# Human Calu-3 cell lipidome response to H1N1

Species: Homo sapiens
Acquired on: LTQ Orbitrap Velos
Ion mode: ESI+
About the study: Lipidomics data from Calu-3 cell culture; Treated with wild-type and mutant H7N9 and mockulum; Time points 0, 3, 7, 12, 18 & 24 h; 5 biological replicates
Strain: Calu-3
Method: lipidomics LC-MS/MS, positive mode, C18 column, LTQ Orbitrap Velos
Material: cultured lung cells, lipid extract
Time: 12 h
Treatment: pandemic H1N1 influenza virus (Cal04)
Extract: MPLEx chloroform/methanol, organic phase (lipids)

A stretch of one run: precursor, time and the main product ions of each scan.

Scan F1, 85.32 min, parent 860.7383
m/z	Abundance
183.953	100
185.047	26
185.956	12
843.514	10
801.929	8
842.438	7
675.632	5
775.658	5
773.574	4
844.546	4
763.084	4
803.032	4
715.834	3
782.778	2
677.660	2
816.737	2
478.309	2
656.555	2
800.830	2
829.379	2
619.642	2
561.633	2
595.495	2
578.478	2
719.523	2
575.430	2
504.576	2
718.763	2

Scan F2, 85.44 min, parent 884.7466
m/z	Abundance
183.994	100
824.620	5
825.817	4
701.900	3
867.016	3
797.680	2
866.108	2
599.568	2
867.711	2
600.630	2
849.073	2
826.725	1
620.710	1
627.581	1
601.529	1
823.625	1

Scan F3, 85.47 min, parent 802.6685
m/z	Abundance
184.005	100
785.528	6
784.612	5
742.527	4
759.664	3
580.162	2
772.324	2
546.696	2
760.531	2
524.438	1
185.129	1
766.812	1
744.715	1
464.472	1
619.574	1
267.056	1

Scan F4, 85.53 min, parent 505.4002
m/z	Abundance
487.353	100
445.158	41
488.350	28
447.161	20
496.961	19
379.379	11
420.237	9
469.356	7
417.233	7
461.354	6
421.241	5
431.456	5
333.279	5
463.350	5
459.500	5
489.254	4
443.433	4
460.328	4
429.233	4
267.239	4
323.371	4
446.211	4
433.114	3
335.125	3
276.789	3
263.296	3
249.291	3
495.859	3

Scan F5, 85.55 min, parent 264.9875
m/z	Abundance
222.976	100
264.987	80
223.978	47
224.979	14
221.992	8
247.972	3
241.987	1
205.972	1

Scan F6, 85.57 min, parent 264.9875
m/z	Abundance
247.258	100
207.111	20
205.174	16
219.131	15
223.131	13
248.096	13
181.073	12
206.131	11
229.171	8
166.835	8
221.176	7
151.190	6
201.154	5
149.087	5
177.134	5
217.106	5
237.190	5
191.173	5
246.206	5
209.145	4
224.096	4
172.174	4
161.185	4
222.176	3
236.051	2
83.094	2
95.109	2
57.039	2

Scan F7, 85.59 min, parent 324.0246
m/z	Abundance
263.981	100
265.003	35
305.231	21
306.218	19
263.297	11
307.175	8
278.301	6
266.071	5
267.141	4
179.129	4
220.970	4
260.163	4
277.229	3
288.054	3
249.181	3
281.026	2
208.007	2
178.009	2
239.104	2
260.924	2
194.117	2
290.104	2
213.195	2
257.253	1
289.137	1
281.938	1
240.136	1
279.227	1

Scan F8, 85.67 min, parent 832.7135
m/z	Abundance
183.988	100
185.066	7
745.610	6
772.432	6
814.724	6
773.641	5
815.510	5
355.149	3
576.639	3
788.529	2
823.267	2
591.616	2
775.513	1
769.257	1
185.974	1
567.325	1
588.438	1
798.845	1
649.505	1
746.901	1
696.443	1
594.522	1

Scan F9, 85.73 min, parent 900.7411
m/z	Abundance
841.692	100
183.997	62
883.904	39
883.019	32
601.531	31
882.194	22
840.465	12
619.558	8
617.647	8
765.577	7
603.624	7
621.756	7
826.820	6
627.885	6
629.426	6
604.741	5
837.489	5
600.581	5
843.012	5
859.014	4
520.499	4
636.667	4
892.485	4
590.229	4
864.243	4
548.594	4
616.324	4
870.677	4

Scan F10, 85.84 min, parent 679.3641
m/z	Abundance
623.306	100
661.066	36
661.718	26
662.612	15
596.817	11
491.574	8
594.466	8
664.995	8
315.085	7
323.358	7
619.788	7
634.814	6
406.054	6
306.038	6
618.302	6
567.568	6
469.483	6
583.349	5
441.313	5
156.011	5
604.957	5
646.340	5
420.277	5
590.719	5
563.122	5
636.439	5
517.720	5
601.297	4

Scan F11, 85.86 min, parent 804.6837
m/z	Abundance
184.037	100
745.423	14
787.760	12
591.468	12
786.852	9
663.639	8
621.618	5
746.257	4
185.058	4
768.802	4
761.543	3
762.636	3
785.147	3
661.234	3
566.678	2
744.181	2
747.674	2
186.176	2
772.398	2
638.550	2
641.861	2
685.521	2
618.680	2
726.619	2
507.579	2
544.605	2
520.286	2
680.847	2

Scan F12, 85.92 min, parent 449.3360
m/z	Abundance
431.313	100
389.199	41
432.363	29
391.122	28
390.038	17
403.493	11
291.195	10
142.153	10
290.216	9
407.246	8
406.119	8
393.192	7
388.400	7
414.211	7
295.323	6
364.710	6
361.245	6
392.228	6
417.285	6
367.141	6
239.175	6
335.344	5
434.364	5
413.405	5
178.989	5
333.388	5
375.150	5
355.312	5

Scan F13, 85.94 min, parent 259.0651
m/z	Abundance
241.210	100
216.928	71
199.100	45
242.145	30
240.272	23
90.112	19
215.162	16
231.158	16
212.990	16
157.175	14
203.249	14
175.042	13
159.115	13
198.086	11
222.119	9
224.241	8
187.187	8
185.014	8
139.069	7
227.116	7
179.207	7
189.141	7
202.079	7
223.224	7
183.098	7
173.121	5
90.960	5
121.036	5

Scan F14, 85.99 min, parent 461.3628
m/z	Abundance
461.356	100
443.309	66
289.092	38
401.132	28
444.329	28
403.169	25
303.201	17
141.151	16
155.170	13
307.145	13
452.310	13
425.320	8
453.132	7
417.176	5
439.263	5
149.081	4
445.323	4
405.322	4
387.147	4
321.290	4
329.182	4
357.122	4
396.955	4
381.263	4
419.204	3
177.992	3
358.030	3
418.152	3

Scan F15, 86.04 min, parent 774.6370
m/z	Abundance
183.951	100
731.608	12
756.730	6
757.736	3
633.578	3
184.881	2
185.982	2
575.388	2
510.407	2
558.272	2
730.515	1
742.992	1
714.736	1
715.493	1
713.842	1
482.418	1
765.789	1
678.725	1
520.511	1
680.010	1

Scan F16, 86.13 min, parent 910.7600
m/z	Abundance
851.788	100
852.719	58
184.043	48
850.687	41
893.686	32
825.756	30
892.743	29
627.465	25
874.655	24
892.098	11
587.738	11
566.545	9
824.516	9
599.626	9
798.917	8
589.561	8
608.545	8
865.974	8
823.863	8
653.621	7
504.353	7
644.979	7
867.631	6
613.371	6
881.013	6
677.634	6
897.062	6
836.567	6

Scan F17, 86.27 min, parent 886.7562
m/z	Abundance
183.959	100
868.885	33
185.047	14
827.952	12
826.704	12
869.735	11
799.680	9
867.663	9
828.970	9
826.021	7
850.283	7
604.518	6
851.204	6
505.439	6
800.703	5
618.560	5
644.376	5
700.144	5
632.297	4
839.893	4
746.723	4
573.780	4
801.315	4
853.886	4
601.622	4
802.644	4
602.630	3
768.841	3

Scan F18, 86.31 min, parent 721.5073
m/z	Abundance
184.007	100
703.445	49
661.320	38
712.598	19
704.246	18
663.383	15
677.443	14
702.530	14
619.515	13
533.489	11
580.527	10
581.517	10
630.907	9
649.500	9
678.870	8
704.940	8
464.495	8
558.863	7
493.216	7
595.931	7
397.353	6
609.535	6
545.371	5
574.453	5
537.608	5
594.440	5
542.620	5
436.030	5

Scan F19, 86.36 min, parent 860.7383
m/z	Abundance
183.994	100
184.988	20
842.840	20
843.744	11
773.652	9
186.062	7
800.478	6
802.099	5
802.948	5
762.686	4
577.369	4
825.429	4
528.420	3
726.290	3
579.188	3
648.330	3
563.810	3
578.438	3
816.073	3
725.269	2
603.560	2
817.520	2
674.457	2
736.820	2
575.888	2
818.503	2
435.266	2
625.156	2

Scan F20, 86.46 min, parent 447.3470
m/z	Abundance
289.061	100
141.081	61
307.142	30
429.354	11
387.121	6
149.039	5
430.294	4
389.021	2
359.418	2
287.299	2
411.316	2
390.247	2
275.143	2
403.095	2
431.135	2
329.189	2
362.266	1
308.192	1
406.021	1
431.881	1
345.313	1

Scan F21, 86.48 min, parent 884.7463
m/z	Abundance
183.978	100
825.650	6
797.519	4
867.126	3
866.142	3
867.812	3
701.785	3
824.611	2
849.474	2
601.599	2
841.737	2
599.654	2
604.746	2
799.827	2
826.641	1
840.624	1
185.020	1
616.581	1

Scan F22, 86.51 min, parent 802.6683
m/z	Abundance
183.972	100
759.822	10
785.164	9
784.340	7
744.730	4
560.775	3
184.851	3
758.483	3
516.922	2
538.454	2
595.726	2
510.449	2
574.701	2
508.612	2
579.437	2
661.699	2
717.540	2
489.496	2
786.112	2
464.555	2
725.737	1
619.878	1
718.229	1
704.667	1
615.415	1
535.426	1
440.402	1
603.705	1

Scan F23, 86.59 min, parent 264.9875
m/z	Abundance
222.976	100
264.987	82
223.978	56
224.979	19
221.992	7
247.972	5
205.973	1

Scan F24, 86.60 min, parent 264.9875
m/z	Abundance
247.156	100
246.193	26
205.139	21
248.148	16
219.236	13
167.074	13
223.197	11
181.160	11
222.054	11
207.030	10
177.163	9
221.000	6
195.109	5
109.105	5
123.039	5
151.122	4
237.193	4
135.169	4
209.255	4
111.080	3
187.228	3
127.111	3
149.189	3
193.050	3
229.197	2
157.080	2
125.076	2
163.177	2

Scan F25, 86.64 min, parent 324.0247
m/z	Abundance
263.958	100
264.990	48
306.161	26
305.205	15
307.145	9
262.247	3
266.210	3
211.932	3
278.121	3
254.220	2
289.171	2
268.303	2
296.133	2
221.240	2
288.242	2
267.208	2
316.100	2
281.334	1
308.955	1
212.962	1
279.242	1
295.277	1
261.064	1
251.727	1
165.159	1
194.196	1
189.171	1
202.991	1

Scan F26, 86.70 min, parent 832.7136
m/z	Abundance
183.982	100
184.946	6
814.972	5
745.545	4
815.743	4
772.617	3
594.598	3
814.287	2
355.090	2
691.651	2
773.593	2
791.081	1
186.044	1
492.450	1
748.688	1
649.602	1
790.129	1
731.624	1
705.642	1
561.815	1
687.938	1
730.551	1

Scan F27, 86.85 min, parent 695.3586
m/z	Abundance
677.532	100
676.602	78
635.316	34
637.260	33
311.273	31
309.286	25
636.115	24
565.548	24
551.737	20
651.449	18
632.500	18
506.279	18
652.966	17
649.390	16
484.544	15
577.088	15
580.283	15
685.884	14
337.233	14
215.150	13
621.359	13
671.890	11
666.460	11
663.376	10
583.543	10
639.483	10
438.139	10
571.380	10

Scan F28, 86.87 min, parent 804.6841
m/z	Abundance
183.979	100
787.654	12
786.521	10
591.457	10
745.608	8
185.078	6
761.564	4
744.377	4
619.607	3
663.573	3
605.395	3
621.441	3
774.465	2
681.625	2
716.738	2
795.802	2
580.462	2
520.424	2
773.331	2
768.982	2
424.152	2
719.559	2
777.677	1
763.162	1
767.107	1
519.538	1
706.770	1
253.125	1

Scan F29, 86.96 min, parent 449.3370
m/z	Abundance
431.304	100
389.173	40
432.387	26
391.119	25
390.341	24
290.332	22
291.218	21
141.142	14
406.138	12
142.147	9
407.024	9
413.458	8
361.344	7
365.159	7
309.185	7
392.010	6
289.304	6
403.425	6
417.274	6
405.293	5
404.249	5
321.232	5
408.071	5
440.714	5
308.141	5
433.310	5
343.072	4
327.205	4

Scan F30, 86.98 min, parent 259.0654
m/z	Abundance
241.158	100
217.117	49
199.078	38
242.185	24
240.083	15
157.075	11
231.054	10
203.143	9
223.212	9
213.194	9
177.135	8
250.757	7
227.187	7
185.091	7
135.062	6
216.241	6
202.163	5
201.175	5
175.225	5
189.133	4
193.142	4
215.039	4
198.160	4
156.069	3
218.101	3
161.116	3
171.160	3
179.108	3

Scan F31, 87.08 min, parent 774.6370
m/z	Abundance
184.009	100
731.574	13
756.789	8
742.570	4
714.699	4
757.702	3
510.423	2
651.632	2
765.428	2
684.808	2
633.519	2
185.192	2
597.484	2
516.136	2
573.744	1
588.479	1
518.263	1
677.944	1
617.535	1
738.640	1
586.449	1
697.142	1
532.615	1

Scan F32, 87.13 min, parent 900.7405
m/z	Abundance
184.050	100
841.684	71
883.734	55
882.779	42
601.607	36
621.635	30
842.895	13
493.390	13
868.502	12
602.572	10
603.552	9
782.690	9
492.520	9
339.395	8
599.630	8
869.802	8
810.703	7
871.446	7
605.526	6
796.564	6
520.343	6
636.549	5
824.799	5
865.791	5
863.292	5
840.592	5
881.977	5
414.258	5

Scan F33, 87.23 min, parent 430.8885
m/z	Abundance
320.908	100
318.914	51
208.925	10
210.888	6
413.312	3
343.094	2
394.990	1
349.084	1
319.909	1

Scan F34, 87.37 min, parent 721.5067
m/z	Abundance
184.016	100
661.348	26
703.511	23
702.753	12
464.256	9
704.260	9
663.313	9
595.418	8
685.313	7
597.729	7
704.969	7
185.119	7
508.276	6
622.931	6
411.495	5
677.442	5
619.559	5
581.482	4
664.363	4
587.422	4
660.338	4
441.402	4
594.497	4
239.083	4
459.187	4
480.435	4
388.181	3
591.396	3

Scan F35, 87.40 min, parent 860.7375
m/z	Abundance
183.978	100
843.550	21
185.006	17
842.747	13
186.087	10
802.782	7
800.827	6
802.041	6
824.470	6
578.538	5
773.652	4
852.129	4
818.689	4
817.546	4
799.721	4
839.778	4
844.632	3
504.388	3
587.152	3
595.557	3
589.843	3
809.693	3
564.590	3
676.758	3
675.754	2
601.624	2
623.453	2
549.523	2

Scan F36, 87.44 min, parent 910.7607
m/z	Abundance
851.735	100
184.093	67
852.792	65
850.796	62
627.690	56
893.705	56
825.934	40
892.957	31
628.646	28
625.697	25
824.677	24
727.706	19
654.806	19
875.260	16
892.079	16
650.816	16
599.833	16
653.675	15
901.762	15
864.969	15
705.812	14
850.151	12
696.360	12
902.380	11
345.146	11
592.529	10
816.134	10
390.222	10

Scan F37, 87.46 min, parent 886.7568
m/z	Abundance
183.989	100
868.736	45
186.027	24
185.039	20
826.648	15
869.500	11
828.577	9
827.588	8
799.657	8
504.392	7
630.669	7
698.584	6
601.955	6
868.052	6
854.261	6
631.636	6
848.650	5
859.724	5
850.729	5
685.785	5
812.835	5
789.549	5
877.929	5
768.616	4
779.611	4
766.506	4
829.247	4
746.888	4

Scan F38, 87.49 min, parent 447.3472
m/z	Abundance
289.088	100
141.046	61
307.141	22
429.359	15
85.098	11
99.091	7
430.324	5
405.267	3
388.925	3
387.153	3
148.988	2
391.233	2
263.168	1
287.110	1
351.334	1
361.714	1

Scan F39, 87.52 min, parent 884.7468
m/z	Abundance
183.967	100
866.620	7
824.624	6
825.692	6
799.780	4
701.892	3
616.483	3
600.556	3
867.571	3
601.513	2
620.670	2
826.925	2
185.063	2
797.808	2
811.990	2
577.709	2
504.443	2
841.673	1
822.809	1
821.900	1
854.591	1
848.842	1
502.547	1
592.564	1
878.405	1

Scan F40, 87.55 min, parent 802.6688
m/z	Abundance
183.974	100
784.708	14
759.703	5
546.589	4
661.744	3
617.534	3
742.644	2
785.485	2
794.052	2
743.830	2
185.040	2
414.345	2
518.264	1
773.152	1
767.069	1
760.786	1
777.784	1
782.864	1
498.290	1
758.689	1
699.506	1
787.294	1
714.763	1
559.458	1

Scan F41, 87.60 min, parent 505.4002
m/z	Abundance
487.364	100
488.339	35
445.189	34
496.670	26
447.257	23
469.300	14
446.315	9
461.203	9
379.020	8
193.148	7
221.122	7
405.344	6
283.036	6
420.198	6
449.423	6
489.201	5
462.787	5
443.486	5
421.316	5
470.339	4
179.029	4
423.146	4
309.288	4
347.371	4
417.208	4
459.198	4
395.226	3
471.310	3

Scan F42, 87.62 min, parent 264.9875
m/z	Abundance
222.976	100
264.987	83
223.978	55
224.979	18
221.992	7
247.972	4
241.987	1

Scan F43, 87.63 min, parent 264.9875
m/z	Abundance
247.229	100
246.214	28
181.095	26
206.961	21
205.049	14
223.071	14
219.121	13
248.212	12
237.268	12
221.181	10
133.092	10
163.195	10
165.150	8
175.060	8
205.861	8
201.130	6
220.154	6
166.068	6
95.093	6
229.171	6
151.082	5
191.161	4
150.139	4
139.124	4
218.223	4
208.203	4
204.059	4
179.184	3

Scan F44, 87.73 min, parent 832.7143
m/z	Abundance
183.959	100
185.097	5
814.667	5
815.587	5
789.651	4
773.554	3
772.625	2
185.936	2
823.957	2
774.468	2
745.376	1
817.037	1
491.141	1
649.795	1
594.710	1
575.877	1
788.435	1
638.368	1
307.938	1
743.636	1

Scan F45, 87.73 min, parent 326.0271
m/z	Abundance
266.989	100
224.979	48
266.005	40
223.978	8
222.994	3
248.973	2
285.000	1
284.016	1
207.974	1

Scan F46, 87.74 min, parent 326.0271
m/z	Abundance
265.989	100
266.922	34
265.325	9
308.106	8
309.125	6
307.183	4
284.091	2
233.184	2
86.115	2
268.100	1
294.212	1
282.156	1
234.227	1
291.296	1
179.147	1

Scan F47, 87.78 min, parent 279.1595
m/z	Abundance
261.133	100
167.020	49
217.168	45
147.191	44
251.135	42
176.955	37
243.199	29
222.910	25
236.056	19
259.097	12
109.076	12
231.262	11
221.184	6

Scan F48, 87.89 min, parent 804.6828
m/z	Abundance
183.984	100
745.531	17
786.505	14
787.643	14
184.968	7
591.311	7
663.342	5
744.696	5
605.236	4
746.289	3
320.193	3
503.279	3
774.252	3
186.080	3
761.743	3
719.546	2
777.726	2
563.517	2
674.693	2
506.025	2
760.550	2
675.727	2
782.406	2
730.889	2
397.113	2
216.164	2
698.985	2
270.185	2

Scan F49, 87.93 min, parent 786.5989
m/z	Abundance
183.985	100
768.643	25
769.517	8
726.520	7
522.410	7
727.648	7
756.765	4
700.483	4
512.558	3
352.189	3
724.906	3
392.394	3
650.416	3
659.727	3
504.451	3
591.602	3
530.512	3
743.707	3
503.182	3
586.416	3
668.387	3
728.809	2
226.067	2
716.141	2
335.067	2
482.319	2
588.361	2
702.096	2

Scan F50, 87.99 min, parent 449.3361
m/z	Abundance
266.985	100
304.946	69
205.967	66
224.980	61
207.968	55
179.026	52
149.024	48
266.006	47
264.982	43
223.990	39
342.254	34
155.144	34
380.839	33
91.893	32
125.054	28
330.227	28

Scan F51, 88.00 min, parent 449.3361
m/z	Abundance
431.271	100
389.084	34
432.348	21
391.091	21
291.092	17
290.165	11
403.111	11
390.043	10
433.259	8
414.280	8
407.305	8
393.394	7
392.719	7
364.157	7
440.800	7
406.422	5
361.372	5
299.239	5
337.410	5
289.110	5
308.185	5
416.240	4
374.754	4
309.147	4
209.103	4
387.790	3
265.851	3
413.298	3
